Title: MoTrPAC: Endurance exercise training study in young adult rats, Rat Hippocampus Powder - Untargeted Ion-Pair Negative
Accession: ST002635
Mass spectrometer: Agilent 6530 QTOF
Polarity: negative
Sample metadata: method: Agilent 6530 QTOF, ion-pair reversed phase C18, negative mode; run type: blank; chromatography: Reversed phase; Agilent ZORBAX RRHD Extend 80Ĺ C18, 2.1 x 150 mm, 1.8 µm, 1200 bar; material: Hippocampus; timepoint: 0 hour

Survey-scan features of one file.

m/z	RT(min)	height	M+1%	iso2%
632.890	0.17	1.0e3	-	-
772.919	0.17	7.1e2	-	-
368.918	0.17	7.1e2	-	-
722.936	0.17	7.0e2	-	-
1033.985	0.17	6.7e2	-	-
438.971	0.19	8.3e2	-	-
716.879	0.19	6.9e2	-	-
690.913	0.20	1.0e3	-	-
482.980	0.20	7.0e2	-	-
776.904	0.20	6.6e2	-	-
724.959	0.20	6.0e2	-	-
524.969	0.22	6.4e2	-	-
628.993	0.22	5.9e2	-	-
736.892	0.24	7.5e2	-	-
614.980	0.24	6.7e2	-	-
526.909	0.24	5.6e2	-	-
339.304	0.25	8.5e2	-	-
155.071	0.27	9.3e2	-	-
772.906	0.27	6.5e2	-	-
557.975	0.27	6.4e2	-	-
530.922	0.27	6.0e2	-	-
840.944	0.27	5.9e2	-	-
310.203	0.29	1.8e3	-	-
540.968	0.29	1.1e3	-	-
654.916	0.29	6.0e2	-	-
352.945	0.29	5.5e2	-	-
236.971	0.30	1.4e3	-	-
119.036	0.30	1.1e3	-	-
558.968	0.30	9.0e2	-	-
672.945	0.30	8.2e2	-	-
650.928	0.30	8.1e2	-	-
716.888	0.32	8.6e2	-	-
676.941	0.32	7.6e2	-	-
116.973	0.32	7.1e2	-	-
550.946	0.32	6.7e2	-	-
636.976	0.32	6.6e2	-	-
562.978	0.34	8.9e2	-	-
718.929	0.34	8.2e2	-	-
630.960	0.34	7.2e2	-	-
780.945	0.34	7.2e2	-	-
448.914	0.34	6.8e2	-	-
357.314	0.34	5.5e2	-	-
574.953	0.35	1.5e3	-	-
398.982	0.35	1.3e3	-	-
736.905	0.35	8.2e2	-	-
738.963	0.35	6.9e2	-	-
754.943	0.35	6.3e2	-	-
642.944	0.35	5.6e2	-	-
604.975	0.37	9.6e2	-	-
392.969	0.39	9.2e2	-	-
652.905	0.39	7.9e2	-	-
590.947	0.39	6.9e2	-	-
500.975	0.39	5.9e2	-	-
776.915	0.40	9.2e2	-	-
494.935	0.40	8.1e2	-	-
143.992	0.40	7.2e2	-	-
830.844	0.40	6.9e2	-	-
740.936	0.40	6.9e2	-	-
630.876	0.40	6.8e2	-	-
792.897	0.40	6.6e2	-	-
636.905	0.40	6.6e2	-	-
734.922	0.42	1.3e3	-	-
656.957	0.42	1.1e3	-	-
732.930	0.42	8.9e2	-	-
468.884	0.42	7.4e2	-	-
778.896	0.42	7.1e2	-	-
768.896	0.42	5.8e2	-	-
720.974	0.42	5.5e2	-	-
656.945	0.44	9.3e2	-	-
578.928	0.44	8.1e2	-	-
704.979	0.44	7.9e2	-	-
484.969	0.44	7.8e2	-	-
628.985	0.44	6.8e2	-	-
742.929	0.44	6.0e2	-	-
368.915	0.44	5.6e2	-	-
614.923	0.45	1.3e3	-	-
492.955	0.45	1.0e3	-	-
608.915	0.45	8.4e2	-	-
694.921	0.45	8.4e2	-	-
636.874	0.45	7.7e2	-	-
790.880	0.45	7.5e2	-	-
834.895	0.45	5.8e2	-	-
714.884	0.45	5.8e2	-	-
874.910	0.45	5.6e2	-	-
634.886	0.47	1.2e3	-	-
476.963	0.47	8.1e2	-	-
627.002	0.47	6.7e2	-	-
632.946	0.49	1.3e3	-	-
756.948	0.49	7.3e2	-	-
816.928	0.49	7.2e2	-	-
800.929	0.49	6.1e2	-	-
798.940	0.50	6.5e2	-	-
670.870	0.50	6.0e2	-	-
394.962	0.50	5.9e2	-	-
644.992	0.50	5.8e2	-	-
511.017	0.50	5.7e2	-	-
860.891	0.50	5.4e2	-	-
576.938	0.52	1.4e3	-	-
558.958	0.52	1.2e3	-	-
698.942	0.52	1.1e3	-	-
538.922	0.52	9.2e2	-	-
604.974	0.52	8.4e2	-	-
632.884	0.52	7.9e2	-	-
858.922	0.52	6.6e2	-	-
780.955	0.52	6.1e2	-	-
686.974	0.52	5.7e2	-	-
236.971	0.54	8.4e2	-	-
550.951	0.54	7.1e2	-	-
856.925	0.54	6.6e2	-	-
796.894	0.54	5.7e2	-	-
616.919	0.55	1.5e3	-	-
536.914	0.55	9.9e2	-	-
700.936	0.55	9.3e2	-	-
736.891	0.55	7.5e2	-	-
452.916	0.55	5.8e2	-	-
574.940	0.57	1.3e3	-	-
708.895	0.57	7.9e2	-	-
822.920	0.57	6.9e2	-	-
558.962	0.59	1.2e3	-	-
714.949	0.59	9.3e2	-	-
594.937	0.59	9.2e2	-	-
512.931	0.59	7.5e2	-	-
710.867	0.59	6.8e2	-	-
596.955	0.60	1.1e3	-	-
678.958	0.60	1.0e3	-	-
636.974	0.60	6.2e2	-	-
852.895	0.60	6.1e2	-	-
517.954	0.60	5.4e2	-	-
710.888	0.62	7.5e2	-	-
584.998	0.62	6.0e2	-	-
980.918	0.62	5.5e2	-	-
628.869	0.64	1.0e3	-	-
520.958	0.64	6.1e2	-	-
636.884	0.64	5.7e2	-	-
856.910	0.64	5.7e2	-	-
499.987	0.64	5.6e2	-	-
468.884	0.65	1.0e3	-	-
568.926	0.65	6.8e2	-	-
584.940	0.65	6.2e2	-	-
812.840	0.65	5.6e2	-	-
734.913	0.67	1.2e3	-	-
736.907	0.69	8.3e2	-	-
662.926	0.69	8.3e2	-	-
642.957	0.69	7.9e2	-	-
716.892	0.69	6.7e2	-	-
548.878	0.69	6.3e2	-	-
652.842	0.69	6.0e2	-	-
618.916	0.70	1.3e3	-	-
614.916	0.70	9.2e2	-	-
526.953	0.70	8.0e2	-	-
704.976	0.70	7.5e2	-	-
458.969	0.70	6.2e2	-	-
644.975	0.72	5.8e2	-	-
642.943	0.74	9.2e2	-	-
432.952	0.74	7.3e2	-	-
686.977	0.74	5.4e2	-	-
398.981	0.75	1.2e3	-	-
650.927	0.77	9.6e2	-	-
714.960	0.77	9.4e2	-	-
626.876	0.77	8.5e2	-	-
399.323	0.77	7.8e2	-	-
754.867	0.77	7.3e2	-	-
1079.941	0.77	7.3e2	-	-
660.931	0.77	6.8e2	-	-
742.910	0.77	6.6e2	-	-
635.886	0.77	5.6e2	-	-
636.879	0.79	8.8e2	-	-
630.871	0.79	7.2e2	-	-
682.953	0.79	6.5e2	-	-
732.848	0.79	6.1e2	-	-
814.930	0.79	5.4e2	-	-
644.941	0.80	6.2e2	-	-
896.862	0.80	6.0e2	-	-
738.901	0.80	6.0e2	-	-
622.973	0.82	1.5e3	-	-
532.926	0.82	1.4e3	-	-
436.945	0.82	7.8e2	-	-
545.005	0.82	7.6e2	-	-
744.991	0.82	7.5e2	-	-
722.952	0.82	7.0e2	-	-
614.984	0.82	6.8e2	-	-
527.014	0.82	6.5e2	-	-
530.917	0.82	6.0e2	-	-
730.841	0.84	5.9e2	-	-
552.885	0.85	1.0e3	-	-
652.919	0.85	9.3e2	-	-
716.929	0.85	9.3e2	-	-
816.903	0.85	5.7e2	-	-
818.894	0.85	5.6e2	-	-
566.969	0.85	5.5e2	-	-
628.872	0.87	1.3e3	-	-
557.976	0.87	8.8e2	-	-
492.946	0.87	8.1e2	-	-
704.970	0.87	6.7e2	-	-
712.893	0.87	6.5e2	-	-
454.173	0.87	6.0e2	-	-
822.950	0.89	7.6e2	-	-
664.965	0.89	7.4e2	-	-
494.936	0.89	7.3e2	-	-
810.864	0.89	7.2e2	-	-
798.938	0.89	6.1e2	-	-
617.928	0.89	5.8e2	-	-
492.939	0.90	1.1e3	-	-
632.882	0.92	1.0e3	-	-
434.952	0.92	1.0e3	-	-
736.889	0.92	9.1e2	-	-
236.972	0.92	8.0e2	-	-
1155.979	0.92	5.8e2	-	-
216.854	0.94	7.3e2	-	-
778.902	0.95	8.9e2	-	-
608.912	0.95	8.5e2	-	-
774.925	0.95	5.7e2	-	-
1038.932	0.97	1.0e3	-	-
334.977	0.97	7.9e2	-	-
452.914	0.97	6.4e2	-	-
658.943	1.00	1.2e3	-	-
440.969	1.02	1.5e3	-	-
864.930	1.02	1.3e3	-	-
720.969	1.02	1.2e3	-	-
692.973	1.04	1.5e3	-	-
546.019	1.04	1.4e3	-	-
672.919	1.04	1.4e3	-	-
620.937	1.04	1.2e3	-	-
127.002	1.05	1.6e3	-	-
1006.975	1.07	1.7e3	-	-
842.976	1.07	1.6e3	-	-
1051.945	1.07	1.4e3	-	-
563.991	1.09	1.5e3	-	-
695.010	1.09	1.5e3	-	-
919.961	1.09	1.1e3	-	-
234.976	1.10	1.8e3	-	-
904.942	1.10	1.6e3	-	-
640.957	1.12	1.7e3	-	-
520.973	1.12	1.4e3	-	-
764.951	1.14	1.6e3	-	-
540.971	1.14	1.3e3	-	-
656.955	1.14	1.2e3	-	-
596.956	1.14	1.2e3	-	-
540.930	1.14	8.4e2	-	-
600.955	1.15	1.4e3	-	-
736.896	1.17	1.1e3	-	-
734.910	1.17	1.0e3	-	-
552.888	1.17	8.6e2	-	-
476.961	1.17	8.5e2	-	-
534.921	1.18	1.0e3	-	-
694.903	1.18	7.5e2	-	-
634.886	1.20	1.1e3	-	-
216.853	1.22	1.2e3	-	-
528.896	1.23	8.6e2	-	-
399.322	1.25	7.5e2	-	-
452.906	1.25	5.6e2	-	-
616.916	1.30	5.4e2	-	-
161.936	1.32	6.5e2	-	-
540.972	1.37	9.6e2	-	-
159.939	1.38	1.1e3	-	-
650.922	1.38	7.8e2	-	-
118.926	1.38	5.6e2	-	-
564.990	1.40	6.2e2	-	-
115.921	1.42	1.3e3	-	-
574.951	1.42	1.3e3	-	-
676.940	1.42	1.1e3	-	-
387.026	1.42	9.2e2	-	-
454.176	1.42	7.0e2	-	-
710.984	1.42	6.2e2	-	-
494.935	1.42	6.1e2	-	-
955.972	1.43	1.3e3	-	-
692.916	1.43	9.7e2	-	-
492.939	1.43	9.5e2	-	-
708.878	1.43	8.2e2	-	-
740.936	1.43	8.0e2	-	-
758.925	1.43	6.2e2	-	-
61.989	1.45	1.6e3	-	-
514.955	1.45	1.0e3	-	-
100.933	1.45	1.0e3	-	-
712.905	1.45	9.8e2	-	-
594.935	1.45	9.8e2	-	-
738.903	1.45	9.0e2	-	-
764.967	1.45	8.0e2	-	-
882.937	1.45	7.8e2	-	-
596.949	1.45	7.7e2	-	-
512.934	1.45	7.5e2	-	-
451.031	1.45	7.2e2	-	-
696.929	1.45	6.5e2	-	-
610.904	1.47	1.2e3	-	-
634.934	1.47	1.1e3	-	-
736.907	1.47	1.0e3	-	-
340.994	1.47	8.8e2	-	-
602.951	1.47	7.0e2	-	-
580.930	1.47	6.3e2	-	-
599.962	1.47	5.6e2	-	-
682.960	1.48	1.5e3	-	-
734.924	1.48	1.2e3	-	-
698.932	1.48	1.2e3	-	-
540.971	1.48	1.1e3	-	-
546.987	1.48	8.2e2	-	-
368.912	1.48	6.9e2	-	-
750.923	1.48	6.6e2	-	-
614.973	1.48	6.6e2	-	-
550.959	1.48	6.5e2	-	-
804.956	1.48	6.2e2	-	-
658.940	1.50	1.6e3	-	-
690.913	1.50	1.3e3	-	-
634.885	1.50	1.2e3	-	-
696.914	1.50	1.1e3	-	-
660.934	1.50	1.1e3	-	-
774.914	1.50	1.0e3	-	-
780.941	1.50	9.2e2	-	-
609.014	1.50	7.9e2	-	-
499.987	1.50	7.8e2	-	-
478.980	1.50	7.2e2	-	-
675.948	1.50	6.6e2	-	-
372.171	1.50	5.5e2	-	-
578.936	1.52	9.7e2	-	-
965.999	1.52	7.6e2	-	-
484.972	1.52	6.6e2	-	-
593.942	1.52	6.0e2	-	-
632.890	1.53	9.8e2	-	-
776.907	1.53	8.7e2	-	-
584.989	1.53	8.6e2	-	-
132.925	1.53	7.5e2	-	-
824.918	1.53	7.3e2	-	-
1022.895	1.53	5.5e2	-	-
560.960	1.55	7.7e2	-	-
880.939	1.55	6.9e2	-	-
520.959	1.55	6.6e2	-	-
626.876	1.55	6.5e2	-	-
892.874	1.55	6.5e2	-	-
686.974	1.55	6.4e2	-	-
236.971	1.57	7.5e2	-	-
796.884	1.58	9.2e2	-	-
898.923	1.58	9.2e2	-	-
639.973	1.58	8.5e2	-	-
714.893	1.60	1.2e3	-	-
334.978	1.60	8.7e2	-	-
440.968	1.60	8.2e2	-	-
450.911	1.62	9.2e2	-	-
796.961	1.63	9.8e2	-	-
596.946	1.63	8.1e2	-	-
920.945	1.63	6.5e2	-	-
894.840	1.63	5.9e2	-	-
828.957	1.63	5.6e2	-	-
593.940	1.63	5.5e2	-	-
700.927	1.65	1.2e3	-	-
854.914	1.65	8.7e2	-	-
732.843	1.65	7.4e2	-	-
980.921	1.65	7.3e2	-	-
820.953	1.65	7.1e2	-	-
876.890	1.65	7.0e2	-	-
1016.906	1.65	5.6e2	-	-
528.904	1.67	1.2e3	-	-
822.936	1.67	8.9e2	-	-
772.901	1.67	8.1e2	-	-
818.910	1.67	7.9e2	-	-
896.859	1.67	7.7e2	-	-
672.941	1.67	7.0e2	-	-
672.835	1.67	6.2e2	-	-
694.908	1.68	1.2e3	-	-
669.009	1.68	1.0e3	-	-
812.855	1.68	9.7e2	-	-
858.914	1.68	8.8e2	-	-
650.854	1.68	7.9e2	-	-
856.914	1.68	7.9e2	-	-
730.846	1.68	7.9e2	-	-
718.880	1.70	1.0e3	-	-
780.956	1.70	8.6e2	-	-
722.961	1.70	8.6e2	-	-
784.876	1.70	8.5e2	-	-
736.925	1.70	8.1e2	-	-
601.952	1.70	6.0e2	-	-
711.878	1.70	6.0e2	-	-
922.929	1.70	5.8e2	-	-
604.971	1.72	1.3e3	-	-
716.881	1.72	9.7e2	-	-
132.925	1.72	6.5e2	-	-
499.986	1.72	6.3e2	-	-
698.939	1.73	1.6e3	-	-
492.953	1.73	1.2e3	-	-
608.910	1.73	9.6e2	-	-
584.999	1.73	7.6e2	-	-
874.917	1.73	7.2e2	-	-
654.933	1.73	7.0e2	-	-
646.854	1.73	6.6e2	-	-
1014.900	1.73	6.3e2	-	-
546.986	1.73	5.9e2	-	-
512.929	1.75	7.9e2	-	-
452.912	1.75	7.7e2	-	-
830.825	1.75	6.6e2	-	-
456.931	1.75	6.5e2	-	-
836.933	1.75	6.5e2	-	-
559.973	1.75	6.4e2	-	-
659.932	1.75	5.9e2	-	-
534.917	1.77	1.7e3	-	-
834.902	1.77	1.1e3	-	-
722.971	1.77	1.0e3	-	-
804.963	1.77	8.4e2	-	-
599.954	1.77	7.3e2	-	-
581.988	1.77	7.3e2	-	-
518.950	1.78	1.6e3	-	-
814.935	1.78	1.2e3	-	-
880.934	1.78	9.1e2	-	-
